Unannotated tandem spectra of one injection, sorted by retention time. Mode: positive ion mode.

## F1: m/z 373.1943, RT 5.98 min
157.0575, 2 | 168.0958, 4 | 182.0753, 3 | 196.0911, 10 | 197.0529, 12 | 198.0605, 94 | 199.0639, 12 | 210.0857, 4 | 214.0559, 100 | 214.1019, 4 | 215.0590, 12 | 215.1125, 4 | 226.0556, 2 | 232.0668, 21 | 241.0670, 17 | 242.0515, 28 | 243.0565, 6 | 259.0786, 6 | 260.0627, 8 | 281.1359, 3 | 298.0663, 4 | 309.1313, 12 | 310.1373, 5 | 311.1432, 2 | 326.0977, 4 | 327.1421, 15 | 328.1451, 3 | 355.1373, 57 | 356.1406, 14

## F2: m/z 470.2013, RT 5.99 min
194.1126, 3 | 214.0558, 11 | 232.0666, 3 | 242.0514, 30 | 243.0544, 4 | 260.0617, 9 | 265.1877, 4 | 293.1820, 4 | 309.1298, 4 | 327.1419, 100 | 328.1455, 24 | 329.1482, 5

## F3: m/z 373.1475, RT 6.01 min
196.0910, 3 | 197.0527, 13 | 198.0605, 100 | 199.0638, 13 | 210.0861, 3 | 214.0558, 85 | 215.0588, 10 | 216.0701, 2 | 226.0556, 3 | 232.0667, 17 | 233.0697, 2 | 241.0672, 11 | 242.0512, 22 | 243.0569, 5 | 260.0623, 7 | 281.1357, 2 | 298.0650, 2 | 299.0723, 2 | 309.1308, 8 | 310.1376, 5 | 312.0813, 7 | 326.0975, 2 | 327.1418, 10 | 328.1446, 2 | 355.1371, 54 | 356.1402, 12

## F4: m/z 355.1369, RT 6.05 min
134.0901, 11 | 148.0545, 11 | 154.0808, 25 | 160.0444, 100 | 168.0961, 36 | 178.0550, 44 | 178.1172, 11 | 180.1320, 22 | 182.0752, 14 | 182.1115, 12 | 184.1271, 11 | 188.0396, 86 | 194.0928, 11 | 194.1118, 14 | 195.1055, 11 | 196.0914, 98 | 206.0496, 26 | 210.0865, 28 | 211.0460, 21 | 212.0477, 13 | 214.0558, 35 | 214.1026, 35 | 222.1233, 12 | 226.1387, 21 | 239.0400, 18 | 239.1143, 12 | 245.1261, 10 | 265.1255, 12 | 289.1050, 51 | 290.1082, 22 | 291.1105, 11 | 293.1240, 19 | 295.1152, 12 | 295.1631, 12 | 307.1150, 49 | 308.1157, 17

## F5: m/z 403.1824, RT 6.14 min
120.0756, 4 | 164.1009, 7 | 165.0630, 3 | 166.0808, 6 | 166.1161, 3 | 184.1280, 4 | 186.0483, 3 | 186.0852, 7 | 188.0996, 3 | 194.1119, 100 | 195.1156, 12 | 196.0910, 6 | 208.0905, 3 | 212.1228, 3 | 214.0560, 5 | 214.1028, 3 | 216.0956, 7 | 223.1380, 6 | 226.1026, 3 | 230.1116, 3 | 241.0933, 10 | 241.1138, 4 | 242.0509, 4 | 242.0758, 3 | 242.0976, 4 | 244.0922, 8 | 245.0899, 3 | 246.1071, 4 | 287.1352, 3 | 301.1876, 4 | 316.1507, 18 | 317.1550, 4 | 329.1822, 4 | 343.1155, 11 | 357.1785, 13 | 358.1816, 3

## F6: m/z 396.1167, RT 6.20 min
120.0751, 17 | 140.0624, 5 | 166.0813, 6 | 168.0598, 5 | 182.0747, 8 | 182.1121, 6 | 186.0848, 6 | 195.1073, 5 | 200.0855, 5 | 202.0800, 7 | 206.1478, 9 | 214.0811, 4 | 216.0974, 10 | 220.0923, 6 | 222.1069, 5 | 222.1438, 6 | 230.1139, 4 | 234.1083, 5 | 235.1758, 6 | 238.0564, 7 | 238.1031, 4 | 238.1188, 4 | 240.1189, 6 | 241.0925, 9 | 252.1217, 6 | 263.0780, 100 | 264.0810, 19 | 268.1879, 6 | 281.0885, 8 | 283.0774, 5 | 284.1231, 5 | 291.0739, 14 | 291.1338, 5 | 295.2718, 5 | 309.0856, 4 | 352.1460, 5

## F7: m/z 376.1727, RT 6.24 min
156.0749, 8 | 170.0901, 10 | 172.0696, 24 | 186.0863, 15 | 196.0916, 6 | 198.0606, 46 | 198.0851, 9 | 213.1276, 7 | 214.0558, 40 | 214.0812, 25 | 217.1289, 19 | 226.0822, 8 | 228.0966, 19 | 228.1331, 21 | 231.1449, 28 | 232.1471, 7 | 240.0967, 8 | 240.1335, 23 | 241.0667, 7 | 241.1369, 7 | 242.0524, 8 | 242.1492, 7 | 270.1453, 32 | 271.1490, 8 | 274.1041, 74 | 275.1073, 16 | 286.1395, 14 | 288.1197, 19 | 294.1475, 7 | 296.1609, 7 | 300.1543, 8 | 302.1718, 6 | 312.1555, 15 | 330.1673, 100 | 331.1699, 16 | 355.1372, 24

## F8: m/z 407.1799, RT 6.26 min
120.0747, 100 | 121.0775, 10 | 128.0283, 14 | 149.0543, 6 | 166.0806, 60 | 167.0829, 6 | 168.0955, 48 | 171.0747, 17 | 194.1127, 9 | 196.0913, 85 | 197.0944, 11 | 198.0852, 5 | 199.0715, 9 | 212.1249, 5 | 214.1022, 45 | 227.0658, 7 | 228.0977, 14 | 230.1126, 8 | 232.1289, 5 | 244.0937, 8 | 245.1241, 7 | 246.1086, 15 | 247.1397, 5 | 248.0891, 8 | 249.1205, 6 | 260.1185, 5 | 261.1188, 6 | 262.1368, 5 | 274.1183, 5 | 275.0815, 5 | 290.1139, 9 | 304.1294, 8 | 333.1843, 5 | 343.1171, 9 | 364.1505, 13 | 365.1584, 5

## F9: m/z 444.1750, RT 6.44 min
168.0586, 23 | 169.0626, 16 | 180.0966, 14 | 210.0869, 16 | 210.1075, 13 | 213.0820, 36 | 218.1111, 12 | 222.1088, 22 | 223.1394, 12 | 228.0992, 13 | 233.1230, 56 | 237.0609, 13 | 237.1555, 13 | 242.1116, 11 | 254.1357, 11 | 254.1502, 11 | 255.1286, 11 | 263.0808, 11 | 267.0734, 11 | 270.1065, 12 | 272.1604, 13 | 273.1646, 11 | 281.0885, 11 | 281.1462, 100 | 282.1476, 37 | 284.1227, 11 | 291.0730, 21 | 295.1028, 13 | 295.1608, 11 | 298.1044, 19 | 300.1546, 21 | 309.0843, 57 | 310.0859, 15 | 357.1207, 23 | 357.1772, 30 | 426.1618, 20

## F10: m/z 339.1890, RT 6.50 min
120.0761, 9 | 148.0694, 7 | 148.1059, 11 | 156.0500, 17 | 166.0801, 12 | 176.1025, 11 | 176.9247, 7 | 180.0962, 48 | 181.1012, 6 | 182.1117, 19 | 184.0447, 100 | 186.1432, 6 | 193.0916, 21 | 194.1122, 38 | 195.1164, 7 | 196.0908, 15 | 196.1639, 7 | 202.0562, 22 | 204.0986, 7 | 204.9314, 6 | 206.1488, 9 | 210.0855, 8 | 212.0413, 24 | 221.0658, 9 | 230.0512, 6 | 237.1901, 15 | 245.1272, 6 | 250.0683, 7 | 252.1559, 31 | 265.1880, 7 | 275.1698, 8 | 279.0705, 7 | 279.1198, 9 | 293.1820, 6 | 297.1322, 8 | 298.1147, 19

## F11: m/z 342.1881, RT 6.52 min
120.0742, 11 | 134.0895, 9 | 148.1048, 30 | 152.1001, 25 | 164.1015, 11 | 166.0796, 9 | 176.1012, 33 | 176.9235, 13 | 180.0966, 27 | 182.0912, 13 | 184.0447, 52 | 192.0961, 17 | 194.1122, 29 | 194.9347, 10 | 196.0908, 50 | 197.0957, 14 | 200.1015, 9 | 202.0562, 20 | 204.9313, 34 | 206.1490, 24 | 210.0862, 9 | 210.1075, 15 | 212.0409, 18 | 220.1288, 9 | 221.0663, 48 | 222.0722, 13 | 222.1073, 10 | 224.1597, 12 | 251.0773, 39 | 252.1549, 100 | 253.1581, 19 | 256.1282, 11 | 264.1547, 16 | 278.1709, 13 | 279.0720, 16 | 298.1140, 20

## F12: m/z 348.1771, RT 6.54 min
144.0755, 14 | 158.0912, 12 | 170.0911, 18 | 172.0696, 100 | 173.0732, 28 | 182.0891, 12 | 184.0700, 23 | 186.0867, 22 | 188.1375, 12 | 192.0972, 17 | 198.0851, 76 | 199.0901, 12 | 203.0760, 13 | 204.0977, 14 | 210.0856, 19 | 214.0800, 24 | 216.1329, 13 | 221.1240, 12 | 224.1025, 12 | 226.0806, 21 | 226.1174, 14 | 234.1455, 22 | 240.1337, 21 | 242.1139, 15 | 244.0902, 17 | 246.0993, 38 | 247.1035, 12 | 248.1243, 16 | 256.1279, 21 | 259.1394, 24 | 274.1390, 11 | 288.1197, 19 | 300.1553, 25 | 304.1763, 11 | 316.1760, 75 | 317.1809, 19

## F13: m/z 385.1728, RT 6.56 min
139.0324, 22 | 152.1004, 18 | 166.0808, 17 | 170.1101, 15 | 176.1005, 45 | 178.1163, 16 | 180.0955, 19 | 182.0892, 17 | 190.0805, 37 | 193.1292, 16 | 196.0913, 100 | 198.1075, 16 | 204.0983, 17 | 204.1316, 41 | 205.1292, 21 | 207.0689, 17 | 209.0651, 17 | 210.0871, 17 | 212.1025, 21 | 219.1076, 19 | 224.1232, 24 | 226.0826, 50 | 227.1127, 20 | 228.0976, 91 | 230.1130, 16 | 231.1439, 51 | 243.1452, 18 | 244.0918, 20 | 254.0757, 26 | 279.1333, 22 | 295.1755, 16 | 322.1040, 20 | 323.1034, 19 | 339.1686, 18 | 350.1639, 20 | 369.1785, 21

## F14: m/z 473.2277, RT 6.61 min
180.0964, 4 | 180.1318, 5 | 182.0909, 5 | 185.0503, 7 | 189.0595, 11 | 198.1433, 67 | 199.1469, 15 | 210.0865, 12 | 213.0455, 7 | 214.0797, 4 | 228.0986, 8 | 229.1020, 6 | 231.0550, 12 | 232.1157, 24 | 242.1149, 6 | 242.1474, 4 | 298.1391, 5 | 300.1560, 5 | 311.1600, 5 | 312.1613, 6 | 314.1345, 18 | 314.1697, 5 | 316.1499, 5 | 318.0951, 5 | 318.1668, 5 | 319.1667, 4 | 328.1489, 8 | 329.1534, 5 | 332.1792, 5 | 339.2239, 5 | 344.1073, 5 | 347.1940, 100 | 348.1302, 5 | 348.1978, 13 | 360.1406, 5 | 470.2448, 6

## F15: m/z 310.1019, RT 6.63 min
120.0744, 2 | 131.0800, 3 | 149.1013, 5 | 164.1015, 2 | 167.0667, 3 | 168.0748, 31 | 168.0949, 3 | 169.0778, 5 | 176.0655, 4 | 180.0749, 6 | 181.0705, 3 | 181.1270, 5 | 182.1121, 3 | 195.1077, 4 | 196.0903, 4 | 204.0636, 4 | 205.0715, 5 | 206.0782, 16 | 207.0849, 9 | 208.0720, 3 | 209.0658, 10 | 210.0691, 3 | 217.0714, 5 | 218.0732, 3 | 224.1152, 3 | 232.0593, 3 | 232.1289, 5 | 234.0740, 6 | 235.0817, 10 | 235.1741, 3 | 263.0772, 100 | 264.0798, 24 | 265.0853, 6 | 265.1494, 4 | 281.1830, 14 | 295.1171, 3

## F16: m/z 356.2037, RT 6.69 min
140.0636, 5 | 166.1166, 9 | 194.1115, 35 | 195.0493, 7 | 196.1287, 9 | 205.0704, 6 | 210.1067, 11 | 220.1648, 6 | 221.0657, 6 | 223.1380, 7 | 224.1235, 9 | 233.0648, 7 | 234.0725, 6 | 235.0811, 9 | 249.0615, 6 | 250.0700, 26 | 251.0768, 28 | 251.2062, 5 | 252.0793, 6 | 254.1494, 8 | 261.0624, 14 | 262.0677, 9 | 263.0785, 7 | 266.1713, 100 | 267.1746, 22 | 277.0569, 5 | 278.0652, 26 | 278.1729, 10 | 279.0727, 20 | 280.0757, 5 | 289.0574, 12 | 293.0881, 13 | 307.0682, 33 | 308.0727, 6 | 308.1812, 7 | 321.0833, 6

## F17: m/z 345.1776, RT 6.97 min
120.0744, 6 | 124.0327, 3 | 124.1063, 2 | 134.0891, 3 | 152.1006, 73 | 153.1034, 7 | 154.1167, 4 | 166.0791, 2 | 170.1118, 4 | 176.0638, 4 | 183.0744, 7 | 184.0715, 5 | 186.0857, 100 | 187.0884, 13 | 188.1006, 5 | 200.1604, 2 | 204.0971, 8 | 214.0798, 6 | 216.1331, 3 | 232.0907, 4

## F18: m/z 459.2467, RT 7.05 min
194.0912, 8 | 210.0865, 10 | 212.1032, 7 | 212.1374, 16 | 226.1553, 12 | 228.0960, 9 | 236.1376, 11 | 240.1326, 12 | 251.0772, 6 | 254.1493, 100 | 255.1536, 18 | 258.1068, 6 | 266.1514, 8 | 278.1545, 7 | 279.0722, 8 | 282.1446, 19 | 283.1453, 7 | 296.1595, 8 | 300.1572, 12 | 301.1490, 8 | 303.1654, 8 | 307.0677, 9 | 314.1707, 42 | 315.1745, 9 | 323.1725, 7 | 353.2197, 22 | 357.2147, 10 | 365.2413, 6 | 366.2438, 7 | 369.2156, 8 | 371.1951, 8 | 381.2152, 6 | 395.2298, 7 | 399.2242, 24 | 411.2222, 8 | 413.2381, 7

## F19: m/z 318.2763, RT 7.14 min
203.1375, 19 | 204.1403, 2 | 219.1691, 100 | 220.1724, 18

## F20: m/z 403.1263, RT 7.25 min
121.0595, 5 | 167.0545, 19 | 169.0689, 12 | 182.0771, 6 | 189.0488, 9 | 194.0776, 6 | 210.0746, 10 | 211.0819, 18 | 221.0655, 7 | 222.0734, 11 | 231.0278, 8 | 237.0192, 11 | 240.1342, 13 | 249.0611, 11 | 250.0694, 76 | 251.0723, 14 | 258.1422, 9 | 263.0771, 7 | 265.0152, 18 | 267.0731, 23 | 268.0786, 11 | 269.0833, 6 | 311.1142, 9 | 314.1717, 19 | 315.1708, 7 | 339.1099, 95 | 340.1124, 25 | 341.1181, 7 | 357.1208, 14 | 358.1259, 5 | 359.1345, 5 | 367.1040, 24 | 385.1161, 100 | 386.1173, 25 | 387.1197, 6 | 403.1256, 10

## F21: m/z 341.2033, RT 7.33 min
138.0847, 2 | 166.0808, 10 | 180.0958, 2 | 183.1687, 4 | 240.2274, 100 | 241.2311, 12

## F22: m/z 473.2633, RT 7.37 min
168.0746, 9 | 178.0438, 8 | 194.0907, 6 | 198.0862, 6 | 212.1379, 15 | 224.1382, 11 | 226.1158, 5 | 226.1530, 7 | 228.0971, 6 | 228.1322, 7 | 229.0930, 10 | 254.1495, 100 | 255.1539, 14 | 258.1078, 5 | 278.1499, 15 | 282.1453, 19 | 283.1469, 6 | 296.1610, 10 | 297.1552, 9 | 309.0834, 6 | 312.1545, 6 | 314.1720, 56 | 315.1744, 6 | 325.1520, 13 | 347.1947, 7 | 347.2289, 5 | 367.2362, 13 | 371.2298, 7 | 383.2318, 6 | 385.2100, 21 | 395.2306, 6 | 409.2480, 6 | 413.2395, 23 | 414.2448, 8 | 425.2398, 5 | 473.2645, 5

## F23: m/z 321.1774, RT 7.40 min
121.0575, 2 | 122.0547, 8 | 122.0911, 4 | 133.0819, 3 | 134.0897, 19 | 136.1064, 9 | 140.1370, 35 | 146.0895, 6 | 148.1062, 12 | 162.0853, 100 | 163.0892, 13 | 164.1003, 17 | 164.1203, 2 | 176.1010, 18 | 177.1060, 4 | 178.1172, 19 | 179.1172, 4 | 182.1123, 3 | 186.1431, 3 | 191.1128, 4 | 202.0414, 3 | 206.1112, 3 | 207.1076, 7 | 209.1243, 4 | 215.8603, 3 | 219.1695, 10 | 220.1745, 3 | 235.1750, 3 | 247.1766, 15 | 248.1778, 3 | 275.1710, 15 | 276.1730, 3 | 279.0909, 2 | 295.1982, 2 | 296.2030, 4 | 321.1753, 3

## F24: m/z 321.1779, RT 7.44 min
122.0540, 34 | 133.0820, 6 | 134.0534, 24 | 134.0900, 9 | 136.0707, 6 | 136.1057, 33 | 140.1377, 15 | 146.0921, 6 | 148.1057, 47 | 149.1098, 6 | 157.0941, 7 | 162.0851, 69 | 163.0877, 12 | 164.1013, 18 | 165.0598, 6 | 172.1056, 7 | 176.1009, 58 | 177.1048, 11 | 178.1169, 100 | 179.1145, 8 | 186.0875, 6 | 194.0729, 6 | 194.1131, 9 | 204.0955, 19 | 209.1223, 6 | 210.2363, 6 | 219.1689, 35 | 221.1245, 9 | 234.1089, 8 | 235.1755, 10 | 246.1082, 9 | 247.1753, 17 | 275.1726, 30 | 279.0897, 13 | 284.2899, 6 | 295.1953, 13

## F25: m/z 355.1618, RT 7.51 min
109.0984, 21 | 121.0576, 26 | 128.0634, 60 | 134.0885, 26 | 135.0903, 21 | 151.1066, 27 | 152.0991, 30 | 155.0687, 20 | 161.1256, 21 | 162.0852, 51 | 187.0699, 31 | 190.0810, 22 | 192.1330, 27 | 193.1168, 22 | 194.1486, 24 | 196.1278, 100 | 202.0001, 23 | 202.0851, 24 | 206.1130, 38 | 207.1679, 21 | 210.0858, 32 | 212.1373, 28 | 214.0816, 30 | 221.1222, 46 | 233.1847, 24 | 235.1260, 20 | 237.1005, 27 | 240.0978, 39 | 250.1368, 34 | 269.1811, 26 | 274.0952, 22 | 277.2122, 24 | 282.1411, 21 | 293.2108, 33 | 310.1164, 23 | 355.1667, 23

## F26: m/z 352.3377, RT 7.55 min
121.0967, 37 | 122.0529, 50 | 125.1249, 48 | 141.0703, 32 | 148.1074, 33 | 152.9253, 32 | 162.0834, 50 | 164.1011, 100 | 167.0757, 44 | 175.1267, 39 | 179.1371, 38 | 180.0950, 58 | 189.0859, 43 | 192.1312, 33 | 194.0535, 46 | 194.1105, 44 | 198.0852, 62 | 206.1121, 40 | 209.0655, 34 | 233.0675, 77 | 236.1190, 40 | 236.1431, 37 | 237.1173, 33 | 243.0192, 47 | 245.0644, 47 | 248.1359, 36 | 250.1378, 36 | 275.0809, 33 | 279.6928, 34 | 281.1704, 39 | 288.1317, 37 | 292.1668, 35 | 300.2695, 33 | 307.2008, 38 | 321.0853, 53 | 350.2484, 34

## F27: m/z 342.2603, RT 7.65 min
117.0643, 26 | 121.0947, 80 | 133.0959, 27 | 135.1093, 47 | 137.0883, 26 | 139.1044, 24 | 145.0946, 56 | 146.0974, 33 | 147.1094, 27 | 149.1267, 36 | 159.1101, 42 | 161.1260, 25 | 163.1055, 53 | 163.1412, 34 | 165.1207, 29 | 167.1369, 22 | 175.1408, 23 | 177.1577, 41 | 179.1385, 28 | 182.0927, 25 | 183.1318, 23 | 184.1043, 22 | 185.1130, 27 | 186.0840, 24 | 193.1157, 25 | 195.1717, 26 | 204.9303, 39 | 217.1909, 33 | 222.0746, 25 | 233.2218, 34 | 240.2272, 100 | 243.2059, 33 | 258.1414, 24 | 261.2179, 34 | 293.2105, 23 | 298.1783, 25

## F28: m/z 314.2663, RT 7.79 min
119.0794, 22 | 123.1105, 44 | 131.0786, 18 | 133.0939, 41 | 137.0893, 18 | 143.0526, 18 | 147.1103, 21 | 149.0892, 19 | 151.1057, 31 | 153.0840, 19 | 158.1483, 18 | 161.0883, 21 | 161.1263, 38 | 165.1216, 54 | 169.1153, 27 | 175.1416, 30 | 177.0958, 30 | 179.1376, 100 | 181.0695, 17 | 182.0914, 29 | 198.0871, 21 | 202.0883, 20 | 203.1393, 29 | 211.0468, 21 | 217.0863, 18 | 217.1903, 18 | 219.1699, 49 | 220.1705, 18 | 221.1838, 18 | 230.8871, 22 | 231.2068, 25 | 235.2032, 28 | 243.0864, 18 | 256.2551, 22 | 270.2737, 19 | 278.2141, 18

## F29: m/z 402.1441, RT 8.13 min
167.9868, 14 | 176.0982, 27 | 180.0817, 16 | 194.1122, 17 | 199.1173, 14 | 209.0661, 100 | 211.0831, 21 | 215.1229, 17 | 226.0491, 23 | 227.0787, 27 | 231.0747, 20 | 237.0650, 19 | 240.1315, 26 | 242.1150, 22 | 242.1510, 25 | 244.1281, 28 | 246.0951, 15 | 251.0751, 15 | 251.0975, 28 | 257.1612, 18 | 258.2759, 20 | 259.1092, 22 | 262.0266, 43 | 263.1723, 15 | 272.7830, 19 | 279.1215, 15 | 286.1067, 18 | 289.1505, 14 | 331.1292, 37 | 352.1906, 16 | 353.1832, 16 | 360.0511, 15 | 371.2314, 26 | 387.1930, 15 | 399.2222, 24 | 399.3517, 15

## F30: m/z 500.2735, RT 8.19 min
128.0995, 13 | 139.0678, 15 | 141.0847, 14 | 157.0773, 8 | 157.1520, 8 | 169.1152, 9 | 182.9279, 9 | 183.1334, 10 | 188.1031, 9 | 206.1109, 8 | 210.0847, 8 | 213.9569, 10 | 214.9425, 8 | 228.0966, 100 | 229.0991, 13 | 247.1959, 8 | 261.2175, 16 | 265.1507, 11 | 277.2133, 15 | 284.1738, 12 | 291.1925, 8 | 293.2076, 13 | 313.1866, 19 | 327.1734, 11 | 332.9012, 8 | 333.2179, 10 | 335.1559, 8 | 341.1813, 38 | 342.1820, 9 | 352.1678, 9 | 355.1380, 8 | 355.2112, 12 | 357.1534, 24 | 362.0647, 8 | 381.1837, 10 | 403.6517, 8

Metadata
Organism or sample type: Aspergillus niger
MS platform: impact II
Study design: Aspergillus niger ATCC 1015 was grown in three different media (YPD, AF6 and EG:JM) to compare its metabolite profiles.
Strain: ATCC 1015
Medium: YPD
Dataset: Aspergillus niger ATCC 1015 in different media
Accession: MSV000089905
